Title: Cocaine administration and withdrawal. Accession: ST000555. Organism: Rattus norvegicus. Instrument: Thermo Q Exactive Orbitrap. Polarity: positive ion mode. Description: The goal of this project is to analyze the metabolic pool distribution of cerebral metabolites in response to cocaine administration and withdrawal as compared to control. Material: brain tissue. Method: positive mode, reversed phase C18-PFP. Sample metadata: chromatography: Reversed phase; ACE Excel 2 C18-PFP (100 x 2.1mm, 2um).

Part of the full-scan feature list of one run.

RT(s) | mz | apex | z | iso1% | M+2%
325 | 198.2 | 1.0e5 | - | - | -
325 | 590.4 | 7.3e4 | - | - | -
325 | 498.4 | 6.2e4 | - | - | -
325 | 640.4 | 6.2e4 | - | - | -
325 | 639.6 | 6.0e4 | - | - | -
325 | 415.4 | 5.9e4 | 1 | 38 | -
325 | 683.5 | 4.7e4 | - | - | -
325 | 591.4 | 4.7e4 | - | - | -
325 | 678.4 | 4.2e4 | - | - | -
325 | 630.4 | 3.7e4 | - | - | -
325 | 319.1 | 3.5e4 | - | - | -
325 | 204.1 | 2.9e4 | - | - | -
325 | 601.3 | 2.9e4 | - | - | -
325 | 685.3 | 2.7e4 | - | - | -
325 | 322.3 | 2.7e4 | - | - | -
325 | 766.5 | 2.6e4 | - | - | -
325 | 269.0 | 2.5e4 | - | - | -
325 | 358.3 | 2.5e4 | - | - | -
325 | 327.4 | 2.5e4 | - | - | -
325 | 341.3 | 2.4e4 | - | - | -
325 | 694.3 | 2.3e4 | - | - | -
325 | 688.1 | 2.3e4 | - | - | -
325 | 372.6 | 2.3e4 | - | - | -
325 | 727.6 | 2.3e4 | - | - | -
326 | 544.4 | 8.2e4 | - | - | -
326 | 634.5 | 7.4e4 | 1 | 45 | -
326 | 546.4 | 7.4e4 | 1 | 51 | -
326 | 551.4 | 6.7e4 | 1 | 49 | -
326 | 542.3 | 5.4e4 | - | - | -
326 | 414.3 | 5.2e4 | - | - | -
326 | 723.4 | 3.7e4 | 1 | 41 | -
326 | 454.4 | 3.7e4 | - | - | -
326 | 473.5 | 2.9e4 | - | - | -
326 | 410.3 | 2.8e4 | - | - | -
326 | 682.4 | 2.7e4 | - | - | -
326 | 637.4 | 2.7e4 | - | - | -
326 | 278.2 | 2.6e4 | - | - | -
326 | 344.2 | 2.6e4 | - | - | -
326 | 326.3 | 2.6e4 | - | - | -
326 | 445.4 | 2.5e4 | - | - | -
326 | 584.3 | 2.4e4 | - | - | -
326 | 463.4 | 9.2e4 | - | - | -
326 | 419.4 | 7.1e4 | - | - | -
326 | 458.3 | 6.5e4 | - | - | -
326 | 459.5 | 4.9e4 | - | - | -
326 | 570.3 | 3.1e4 | - | - | -
326 | 585.4 | 3.0e4 | - | - | -
326 | 366.3 | 2.8e4 | - | - | -
326 | 894.6 | 2.8e4 | - | - | -
326 | 905.9 | 2.7e4 | - | - | -
326 | 751.8 | 2.6e4 | - | - | -
326 | 460.4 | 2.5e4 | - | - | -
326 | 692.4 | 2.4e4 | - | - | -
327 | 500.4 | 4.4e4 | - | - | -
327 | 273.3 | 3.4e4 | - | - | -
327 | 461.4 | 3.2e4 | - | - | -
327 | 889.4 | 2.3e4 | - | - | -
327 | 413.5 | 2.2e4 | - | - | -
327 | 536.3 | 5.0e4 | - | - | -
327 | 533.2 | 4.2e4 | - | - | -
327 | 516.5 | 4.2e4 | - | - | -
327 | 586.5 | 2.9e4 | - | - | -
328 | 569.2 | 7.7e4 | - | - | -
328 | 607.4 | 6.6e4 | - | - | -
328 | 353.3 | 5.4e4 | - | - | -
328 | 620.1 | 4.1e4 | - | - | -
328 | 569.5 | 4.0e4 | - | - | -
328 | 550.4 | 3.8e4 | - | - | -
328 | 530.4 | 3.2e4 | - | - | -
328 | 511.7 | 3.0e4 | - | - | -
328 | 573.3 | 2.3e4 | - | - | -
328 | 613.6 | 4.5e4 | - | - | -
328 | 469.5 | 3.7e4 | - | - | -
328 | 575.6 | 2.9e4 | - | - | -
328 | 623.8 | 2.7e4 | - | - | -
329 | 612.5 | 3.2e4 | - | - | -
329 | 526.3 | 3.2e4 | - | - | -
329 | 193.1 | 2.7e4 | - | - | -
329 | 540.4 | 2.6e4 | - | - | -
329 | 556.3 | 2.6e4 | - | - | -
329 | 443.5 | 3.3e4 | - | - | -
329 | 689.5 | 3.1e4 | - | - | -
329 | 438.3 | 3.0e4 | - | - | -
329 | 487.6 | 2.9e4 | - | - | -
329 | 531.7 | 2.5e4 | - | - | -
329 | 294.2 | 2.3e4 | - | - | -
330 | 698.3 | 3.4e4 | 1 | 63 | -
330 | 350.3 | 3.3e4 | - | - | -
330 | 793.5 | 3.2e4 | - | - | -
330 | 343.4 | 2.6e4 | - | - | -
330 | 432.5 | 2.5e4 | - | - | -
330 | 554.2 | 2.4e4 | - | - | -
330 | 328.3 | 2.4e4 | - | - | -
330 | 151.2 | 2.3e4 | - | - | -
330 | 267.2 | 2.3e4 | - | - | -
330 | 499.3 | 2.2e4 | - | - | -
330 | 333.2 | 5.2e4 | - | - | -
330 | 256.8 | 4.6e4 | - | - | -
330 | 482.3 | 4.0e4 | - | - | -
330 | 424.5 | 4.0e4 | - | - | -
